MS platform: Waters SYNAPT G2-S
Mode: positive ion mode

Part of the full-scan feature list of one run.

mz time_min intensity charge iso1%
154.084 18.37 7.6e2 - -
1133.284 18.39 7.2e2 - -
984.239 18.39 6.5e2 - -
551.626 18.39 6.4e2 - -
837.219 18.41 6.3e2 - -
395.185 18.41 5.7e2 - -
332.297 18.45 5.9e2 - -
332.902 18.45 5.0e2 - -
516.226 18.54 5.8e2 - -
440.205 18.54 4.9e2 - -
544.898 18.58 5.5e2 - -
519.128 18.63 5.6e2 1 54
721.492 18.63 5.3e2 - -
422.185 18.65 5.3e2 - -
985.246 18.65 5.2e2 1 88
614.170 18.70 7.9e2 - -
429.080 18.76 8.5e2 - -
335.336 18.76 8.2e2 - -
614.166 18.80 6.4e2 - -
763.202 18.81 8.8e2 1 29
837.222 18.82 5.3e2 1 67
342.012 18.82 4.9e2 - -
1059.270 18.84 8.6e2 - -
280.113 18.84 4.9e2 - -
1058.281 18.85 9.9e2 1 51
710.192 18.85 8.8e2 - -
440.204 18.85 5.8e2 - -
333.035 18.85 4.9e2 - -
346.303 18.86 7.4e2 - -
503.098 18.87 8.8e2 - -
388.390 18.87 7.6e2 - -
947.267 18.87 4.9e2 - -
488.500 18.87 7.3e2 - -
504.100 18.87 5.6e2 - -
324.142 18.87 5.6e2 - -
332.933 18.87 5.3e2 - -
333.049 18.87 5.0e2 - -
332.917 18.94 5.2e2 - -
429.081 19.03 6.5e2 - -
332.296 19.05 5.7e2 - -
539.158 19.08 5.3e2 - -
388.386 19.08 9.3e2 1 34
1022.286 19.12 9.0e2 1 57
875.243 19.12 5.3e2 - -
332.957 19.12 5.0e2 - -
910.228 19.15 7.5e2 - -
689.184 19.19 5.9e2 - -
836.213 19.25 1.0e3 1 43
268.260 19.25 5.8e2 - -
202.177 19.27 8.5e2 - -
835.238 19.27 5.9e2 - -
112.894 19.27 5.5e2 - -
1132.295 19.27 1.0e3 - -
516.227 19.27 7.0e2 - -
349.322 19.27 4.9e2 - -
335.333 19.28 9.7e2 - -
307.124 19.28 4.9e2 - -
324.148 19.28 4.9e2 - -
949.276 19.34 6.1e2 - -
332.299 19.44 5.6e2 2 49
332.903 19.44 5.0e2 - -
544.897 19.44 6.8e2 - -
215.253 19.44 5.7e2 - -
415.030 19.44 5.6e2 - -
1128.278 19.44 1.1e3 - -
950.265 19.44 5.0e2 - -
111.090 19.47 5.7e2 - -
837.218 19.48 5.0e2 - -
516.233 19.49 1.1e3 - -
269.094 19.49 8.4e2 - -
542.556 19.49 5.8e2 - -
614.169 19.50 8.9e2 1 32
332.959 19.50 5.7e2 - -
332.300 19.51 5.1e2 - -
335.335 19.60 1.1e3 - -
875.245 19.62 5.1e2 1 51
213.237 19.63 5.0e2 - -
112.894 19.66 6.9e2 - -
753.225 19.66 6.3e2 - -
570.586 19.67 1.0e3 - -
984.266 19.67 6.6e2 - -
376.350 19.71 7.5e2 - -
332.919 19.71 5.3e2 - -
874.249 19.72 8.8e2 - -
269.299 19.72 5.6e2 - -
332.994 19.73 6.8e2 - -
516.236 19.73 6.6e2 - -
984.256 19.73 9.6e2 - -
948.260 19.73 7.6e2 - -
332.956 19.73 6.2e2 - -
875.242 19.73 6.1e2 - -
519.135 19.73 4.9e2 - -
1132.288 19.73 7.2e2 - -
539.154 19.73 6.5e2 - -
253.113 19.73 5.3e2 - -
836.207 19.79 5.1e2 - -
876.246 19.83 5.7e2 - -
139.999 19.84 4.9e2 - -
873.249 19.84 9.4e2 - -
333.024 19.85 5.3e2 - -
332.685 19.85 5.1e2 - -
240.229 19.88 8.7e2 - -
874.255 19.88 6.0e2 - -
910.244 19.88 5.9e2 1 64
875.255 19.88 5.8e2 - -
1021.287 19.88 5.0e2 - -
332.946 19.89 4.9e2 - -
128.117 19.90 6.6e2 - -
215.252 19.90 4.9e2 - -
1058.266 19.90 6.9e2 - -
571.591 19.90 5.8e2 - -
836.234 19.94 5.1e2 - -
551.621 19.94 9.4e2 - -
376.350 19.94 6.1e2 - -
530.520 19.95 5.2e2 - -
875.247 19.95 5.0e2 - -
402.402 19.95 1.0e3 - -
488.499 19.95 9.1e2 - -
332.936 19.96 5.5e2 - -
910.246 19.96 5.4e2 - -
874.256 20.06 5.8e2 - -
332.952 20.06 4.9e2 - -
128.116 20.07 8.1e2 - -
348.323 20.07 9.3e2 - -
488.504 20.07 5.3e2 - -
542.557 20.11 8.0e2 - -
763.208 20.11 6.7e2 - -
269.096 20.11 5.8e2 - -
710.184 20.11 4.9e2 - -
836.228 20.12 8.8e2 - -
503.098 20.13 8.0e2 - -
873.249 20.13 8.0e2 - -
875.251 20.13 7.1e2 - -
346.127 20.24 5.4e2 - -
327.375 20.29 7.0e2 - -
1059.273 20.29 5.3e2 - -
763.199 20.29 5.0e2 - -
571.591 20.34 4.9e2 - -
333.111 20.35 4.9e2 - -
1132.300 20.38 8.4e2 - -
837.223 20.38 5.3e2 - -
268.258 20.38 5.0e2 - -
332.935 20.43 6.0e2 - -
415.028 20.43 4.9e2 - -
910.246 20.47 9.0e2 - -
874.251 20.48 5.6e2 - -
253.115 20.52 5.3e2 - -
688.194 20.55 1.0e3 - -
1059.267 20.55 5.5e2 - -
333.045 20.55 4.9e2 - -
763.204 20.56 6.6e2 - -
985.255 20.59 7.3e2 - -
710.193 20.60 8.5e2 - -
910.249 20.60 7.8e2 - -
429.082 20.60 6.9e2 - -
1058.290 20.60 5.4e2 - -
721.493 20.60 5.0e2 - -
503.098 20.60 6.7e2 - -
286.305 20.60 5.0e2 - -
226.103 20.60 5.2e2 - -
1131.304 20.66 9.7e2 - -
1132.288 20.66 9.5e2 1 61
460.473 20.69 7.3e2 - -
984.265 20.70 8.8e2 - -
124.085 20.72 6.5e2 - -
440.205 20.77 5.5e2 1 36
530.520 20.77 5.8e2 - -
346.340 20.77 5.4e2 - -
571.590 20.79 4.9e2 - -
911.243 20.89 5.9e2 - -
613.162 20.90 6.2e2 - -
170.126 20.94 5.1e2 - -
324.142 20.99 5.7e2 - -
1131.278 21.02 5.6e2 - -
332.297 21.03 6.2e2 - -
1059.271 21.03 4.9e2 - -
111.090 21.08 7.7e2 - -
570.592 21.08 5.9e2 - -
332.982 21.16 5.6e2 - -
984.262 21.18 1.0e3 - -
460.470 21.19 8.8e2 - -
710.191 21.20 7.2e2 - -
117.953 21.20 6.9e2 - -
911.236 21.20 5.2e2 - -
522.588 21.20 6.2e2 - -
762.191 21.20 6.0e2 - -
948.266 21.23 6.4e2 - -
985.261 21.23 6.1e2 - -
202.177 21.23 6.0e2 - -
688.176 21.31 5.7e2 - -
516.227 21.34 6.1e2 - -
253.113 21.37 7.2e2 - -
721.494 21.37 5.1e2 - -
280.091 21.38 5.3e2 - -
285.331 21.41 9.1e2 - -
269.094 21.42 7.4e2 - -
182.078 21.42 7.2e2 - -
124.086 21.42 5.9e2 - -
689.186 21.42 5.5e2 - -
1133.292 21.42 5.4e2 - -
